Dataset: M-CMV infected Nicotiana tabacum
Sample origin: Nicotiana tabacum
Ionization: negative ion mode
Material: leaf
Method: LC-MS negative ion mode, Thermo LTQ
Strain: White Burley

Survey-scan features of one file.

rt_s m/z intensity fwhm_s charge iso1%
10 88.1 1.6e3 21 - -
11 111.2 1.1e3 2 - -
12 178.3 1.2e3 7 - -
14 244.3 7.8e2 7 - -
19 96.0 7.0e2 4 - -
27 86.4 1.4e3 3 - -
27 228.3 1.1e3 4 - -
28 96.1 7.7e2 3 - -
33 88.1 1.6e3 6 - -
34 638.3 2.8e3 2 1 25
34 219.0 2.3e3 2 - -
34 596.3 1.3e3 2 - -
34 280.1 8.1e2 2 - -
36 130.1 3.3e3 2 - -
36 234.1 2.0e3 2 - -
37 621.1 5.4e3 3 - -
37 575.0 4.4e3 3 - -
37 142.0 4.0e3 3 - -
37 528.8 5.5e3 3 - -
37 256.1 5.4e3 2 - -
37 585.4 5.3e3 3 - -
37 500.0 5.3e3 3 - -
37 564.7 5.2e3 3 - -
37 595.8 5.2e3 3 - -
37 300.1 5.2e3 6 - -
37 353.0 5.1e3 3 - -
37 416.9 5.1e3 3 - -
37 304.9 5.1e3 3 - -
37 273.0 5.0e3 2 - -
37 389.0 5.0e3 2 - -
37 560.1 4.9e3 7 - -
37 434.0 4.9e3 6 - -
37 654.8 4.9e3 3 - -
37 407.7 4.8e3 2 - -
37 685.4 4.8e3 6 - -
37 282.0 4.8e3 4 - -
37 220.0 4.7e3 12 - -
37 616.9 4.7e3 3 - -
37 320.1 4.7e3 6 - -
37 278.1 4.6e3 2 - -
37 484.2 4.6e3 4 - -
37 322.1 4.6e3 8 - -
37 442.9 4.6e3 6 - -
37 159.0 4.6e3 4 - -
37 567.7 4.5e3 4 - -
37 623.9 4.5e3 3 - -
37 604.0 4.5e3 4 - -
37 642.0 4.3e3 4 - -
37 493.8 4.3e3 3 - -
37 472.1 4.2e3 7 - -
37 779.3 4.1e3 2 - -
37 490.6 4.1e3 2 - -
37 417.9 4.0e3 3 - -
37 421.9 4.0e3 3 - -
37 486.8 4.0e3 3 - -
37 485.1 3.9e3 7 - -
37 580.8 3.9e3 5 - -
37 706.9 3.8e3 2 - -
37 725.0 3.6e3 7 - -
37 794.0 3.6e3 3 - -
37 686.5 3.5e3 4 - -
37 913.0 3.2e3 5 - -
37 379.9 3.2e3 3 - -
38 335.1 5.4e3 7 - -
38 309.0 5.4e3 5 - -
38 359.1 5.3e3 2 - -
38 701.0 5.3e3 4 - -
38 679.8 5.3e3 3 - -
38 653.9 5.3e3 3 - -
38 189.0 5.3e3 2 - -
38 691.0 5.3e3 3 - -
38 670.8 5.2e3 4 - -
38 252.0 5.1e3 3 - -
38 199.0 5.1e3 2 - -
38 756.8 5.0e3 3 1 77
38 660.0 5.0e3 3 - -
38 482.2 5.0e3 2 - -
38 612.7 4.9e3 3 - -
38 367.9 4.8e3 2 - -
38 749.6 4.7e3 5 - -
38 646.1 4.6e3 5 - -
38 785.7 4.6e3 3 - -
38 545.0 4.6e3 4 - -
38 607.8 4.5e3 3 - -
38 475.0 4.5e3 2 - -
38 379.0 4.4e3 8 - -
38 606.0 4.4e3 3 - -
38 695.9 4.3e3 4 - -
38 386.0 4.3e3 9 - -
38 732.1 4.3e3 3 - -
38 457.1 4.2e3 3 - -
38 603.1 4.2e3 4 - -
38 805.7 4.2e3 3 1 80
38 270.1 4.1e3 5 - -
38 294.0 3.8e3 3 - -
38 724.0 3.8e3 4 - -
38 674.4 3.8e3 3 - -
38 822.7 3.7e3 4 1 79
38 525.8 3.6e3 4 - -
38 633.5 3.6e3 3 - -
